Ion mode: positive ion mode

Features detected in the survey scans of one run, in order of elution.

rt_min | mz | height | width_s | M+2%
6.01 | 211.132 | 5.1e1 | 4 | -
6.01 | 114.973 | 1.5e1 | 5 | -
6.03 | 422.240 | 2.2e1 | 3 | -
6.05 | 469.123 | 5.7e1 | 4 | -
6.05 | 631.166 | 4.1e1 | 3 | -
6.05 | 186.963 | 3.8e1 | 14 | -
6.05 | 433.253 | 2.0e1 | 4 | -
6.06 | 599.129 | 3.0e1 | 4 | -
6.06 | 775.218 | 5.9e1 | 5 | -
6.06 | 102.094 | 1.5e1 | 3 | -
6.08 | 353.093 | 4.1e1 | 5 | -
6.10 | 331.088 | 4.4e1 | 7 | -
6.11 | 761.220 | 2.3e1 | 5 | -
6.11 | 115.971 | 1.8e1 | 11 | -
6.12 | 629.148 | 6.7e1 | 4 | -
6.12 | 111.984 | 2.3e1 | 16 | -
6.13 | 112.019 | 2.9e1 | 8 | -
6.14 | 509.151 | 2.4e1 | 5 | -
6.14 | 1048.579 | 1.9e1 | 5 | -
6.19 | 130.970 | 5.7e1 | 10 | -
6.19 | 143.963 | 1.4e1 | 7 | -
6.20 | 1461.781 | 3.5e1 | 5 | -
6.20 | 158.007 | 2.1e1 | 3 | -
6.22 | 186.956 | 3.9e1 | 4 | -
6.22 | 478.162 | 2.1e1 | 4 | -
6.22 | 477.151 | 1.9e1 | 4 | -
6.22 | 557.177 | 3.5e1 | 5 | -
6.26 | 112.017 | 3.5e1 | 14 | -
6.27 | 130.968 | 4.6e1 | 6 | -
6.28 | 509.157 | 4.6e1 | 3 | -
6.28 | 331.087 | 4.4e1 | 5 | -
6.29 | 287.063 | 2.5e1 | 5 | -
6.30 | 690.215 | 4.5e1 | 5 | -
6.31 | 197.157 | 6.0e1 | 3 | -
6.31 | 158.005 | 1.7e1 | 3 | -
6.32 | 161.135 | 5.7e1 | 4 | -
6.32 | 301.260 | 4.4e1 | 3 | -
6.32 | 463.316 | 2.1e1 | 3 | -
6.32 | 415.180 | 1.8e1 | 4 | -
6.33 | 182.982 | 1.7e1 | 14 | -
6.34 | 669.199 | 7.0e1 | 5 | -
6.34 | 475.122 | 2.2e1 | 5 | -
6.35 | 141.965 | 6.3e1 | 9 | -
6.36 | 344.221 | 2.4e1 | 4 | -
6.37 | 295.111 | 1.6e1 | 3 | -
6.39 | 556.165 | 3.1e1 | 5 | -
6.39 | 574.184 | 2.1e1 | 4 | -
6.39 | 115.967 | 1.6e1 | 5 | -
6.40 | 255.216 | 6.2e1 | 3 | -
6.40 | 281.234 | 5.3e1 | 4 | -
6.40 | 778.250 | 4.4e1 | 4 | -
6.40 | 824.307 | 2.6e1 | 5 | -
6.40 | 575.183 | 1.8e1 | 3 | -
6.41 | 801.228 | 7.9e1 | 4 | -
6.41 | 130.971 | 6.1e1 | 10 | -
6.41 | 873.191 | 5.6e1 | 4 | -
6.41 | 600.357 | 2.9e1 | 3 | -
6.45 | 729.213 | 7.9e1 | 4 | -
6.45 | 111.984 | 2.8e1 | 11 | -
6.46 | 102.094 | 1.8e1 | 18 | -
6.47 | 166.090 | 2.5e1 | 4 | -
6.47 | 241.888 | 1.6e1 | 5 | -
6.48 | 145.931 | 1.8e1 | 8 | -
6.48 | 100.510 | 1.6e1 | 17 | -
6.56 | 112.017 | 2.7e1 | 6 | -
6.56 | 139.993 | 1.7e1 | 3 | -
6.57 | 186.960 | 4.3e1 | 11 | -
6.60 | 145.936 | 1.8e1 | 4 | -
6.61 | 549.315 | 5.7e1 | 3 | -
6.61 | 513.303 | 2.6e1 | 6 | -
6.62 | 764.404 | 1.9e1 | 2 | -
6.63 | 567.324 | 4.0e1 | 3 | -
6.64 | 182.981 | 1.9e1 | 4 | -
6.64 | 139.996 | 1.5e1 | 8 | -
6.65 | 141.962 | 6.6e1 | 44 | -
6.67 | 115.966 | 1.9e1 | 4 | -
6.68 | 113.967 | 7.0e1 | 111 | -
6.70 | 128.955 | 6.7e1 | 70 | -
6.71 | 158.001 | 1.8e1 | 6 | -
6.71 | 110.023 | 1.8e1 | 5 | -
6.71 | 317.255 | 2.1e1 | 6 | -
6.72 | 186.965 | 4.2e1 | 4 | -
6.72 | 115.969 | 1.9e1 | 8 | -
6.74 | 128.957 | 6.4e1 | 6 | -
6.74 | 112.017 | 3.0e1 | 6 | -
6.75 | 159.123 | 1.5e1 | 5 | -
6.79 | 285.176 | 3.8e1 | 6 | -
6.83 | 130.969 | 6.2e1 | 26 | -
6.84 | 154.997 | 2.4e1 | 4 | -
6.87 | 128.954 | 5.9e1 | 10 | -
6.88 | 112.019 | 3.5e1 | 22 | -
6.93 | 115.968 | 2.1e1 | 12 | -
6.93 | 130.971 | 5.8e1 | 3 | -
6.95 | 141.962 | 7.4e1 | 28 | -
6.95 | 186.963 | 4.6e1 | 5 | -
6.97 | 159.969 | 1.7e1 | 10 | -
6.98 | 169.984 | 1.8e1 | 4 | -
6.99 | 491.150 | 1.7e1 | 4 | -
6.99 | 128.954 | 5.1e1 | 13 | -
6.99 | 557.171 | 4.3e1 | 3 | -
6.99 | 616.296 | 2.1e1 | 6 | -
6.99 | 211.136 | 1.6e1 | 4 | -
7.00 | 558.185 | 1.8e1 | 3 | -
7.01 | 652.213 | 1.6e1 | 3 | -
7.01 | 100.512 | 1.5e1 | 5 | -
7.02 | 497.154 | 7.3e1 | 3 | -
7.03 | 130.970 | 6.7e1 | 11 | -
7.04 | 509.158 | 2.0e1 | 3 | -
7.05 | 601.330 | 2.6e1 | 5 | -
7.05 | 112.016 | 2.5e1 | 4 | -
7.06 | 714.086 | 4.0e1 | 5 | -
7.06 | 111.521 | 1.6e1 | 13 | -
7.07 | 186.959 | 4.9e1 | 19 | -
7.07 | 110.019 | 2.9e1 | 32 | -
7.08 | 100.509 | 1.7e1 | 7 | -
7.09 | 111.986 | 2.9e1 | 4 | -
7.14 | 603.432 | 4.4e1 | 5 | -
7.14 | 267.072 | 4.1e1 | 5 | -
7.14 | 301.077 | 3.4e1 | 5 | -
7.15 | 257.194 | 7.3e1 | 5 | -
7.15 | 307.095 | 6.3e1 | 5 | -
7.15 | 213.153 | 6.2e1 | 6 | -
7.15 | 681.431 | 6.0e1 | 4 | -
7.15 | 133.103 | 4.7e1 | 5 | -
7.15 | 717.393 | 2.8e1 | 2 | -
7.15 | 235.174 | 5.6e1 | 4 | -
7.15 | 708.384 | 5.5e1 | 4 | -
7.15 | 346.264 | 5.0e1 | 5 | -
7.15 | 621.445 | 5.0e1 | 4 | -
7.15 | 387.152 | 4.2e1 | 5 | -
7.15 | 680.454 | 3.2e1 | 4 | -
7.15 | 135.121 | 2.9e1 | 5 | -
7.15 | 1091.537 | 2.7e1 | 4 | -
7.15 | 347.259 | 1.9e1 | 5 | -
7.15 | 375.303 | 1.7e1 | 3 | -
7.16 | 385.161 | 7.9e1 | 3 | -
7.16 | 177.129 | 5.2e1 | 3 | -
7.16 | 1094.535 | 2.4e1 | 4 | -
7.17 | 374.293 | 6.5e1 | 5 | -
7.19 | 594.297 | 2.1e1 | 3 | -
7.20 | 557.169 | 5.0e1 | 5 | -
7.21 | 297.223 | 2.5e1 | 3 | -
7.21 | 154.996 | 1.9e1 | 6 | -
7.21 | 315.238 | 1.4e1 | 4 | -
7.22 | 661.294 | 3.6e1 | 4 | -
7.23 | 616.292 | 3.1e1 | 3 | -
7.25 | 675.256 | 3.1e1 | 3 | -
7.28 | 111.985 | 2.2e1 | 4 | -
7.28 | 659.157 | 2.0e1 | 4 | -
7.31 | 186.962 | 4.0e1 | 8 | -
7.31 | 139.995 | 1.7e1 | 4 | -
7.31 | 128.956 | 5.8e1 | 13 | -
7.32 | 112.018 | 4.2e1 | 23 | -
7.33 | 100.511 | 2.2e1 | 14 | -
7.35 | 128.954 | 5.8e1 | 17 | -
7.35 | 169.981 | 2.0e1 | 5 | -
7.39 | 186.959 | 4.1e1 | 13 | -
7.41 | 155.003 | 1.8e1 | 4 | -
7.42 | 111.987 | 2.3e1 | 4 | -
7.42 | 100.509 | 1.9e1 | 2 | -
7.46 | 159.970 | 1.7e1 | 21 | -
7.48 | 182.987 | 1.9e1 | 9 | -
7.48 | 241.892 | 1.6e1 | 5 | -
7.50 | 285.073 | 3.3e1 | 3 | -
7.50 | 193.123 | 1.5e1 | 4 | -
7.50 | 158.005 | 1.5e1 | 7 | -
7.51 | 510.199 | 4.0e1 | 3 | -
7.51 | 100.511 | 1.9e1 | 7 | -
7.51 | 279.095 | 1.8e1 | 3 | -
7.52 | 323.088 | 6.2e1 | 5 | -
7.52 | 201.011 | 1.5e1 | 9 | -
7.52 | 102.094 | 1.4e1 | 6 | -
7.53 | 283.070 | 4.3e1 | 6 | -
7.57 | 376.315 | 7.8e1 | 6 | -
7.57 | 685.465 | 7.6e1 | 6 | -
7.57 | 369.211 | 6.7e1 | 5 | -
7.57 | 167.144 | 5.2e1 | 4 | -
7.57 | 713.424 | 5.2e1 | 5 | -
7.57 | 508.378 | 5.0e1 | 4 | -
7.57 | 699.429 | 2.4e1 | 3 | -
7.57 | 1099.584 | 2.3e1 | 5 | -
7.57 | 490.368 | 2.2e1 | 5 | -
7.57 | 253.076 | 2.1e1 | 3 | -
7.58 | 196.146 | 6.6e1 | 6 | -
7.58 | 348.282 | 5.7e1 | 5 | -
7.58 | 362.301 | 5.5e1 | 5 | -
7.58 | 1097.583 | 4.5e1 | 4 | -
7.58 | 151.115 | 3.8e1 | 4 | -
7.58 | 481.325 | 3.2e1 | 5 | -
7.58 | 150.141 | 3.0e1 | 5 | -
7.58 | 589.452 | 2.0e1 | 5 | -
7.58 | 710.422 | 2.0e1 | 5 | -
7.58 | 818.322 | 1.4e1 | 3 | -
7.59 | 625.476 | 5.8e1 | 6 | -
7.59 | 1098.563 | 5.5e1 | 5 | -
7.59 | 596.312 | 4.2e1 | 4 | -
7.59 | 171.102 | 3.6e1 | 3 | -
7.59 | 147.121 | 3.4e1 | 5 | -
7.59 | 1100.579 | 3.4e1 | 5 | -
7.59 | 696.406 | 2.6e1 | 5 | -
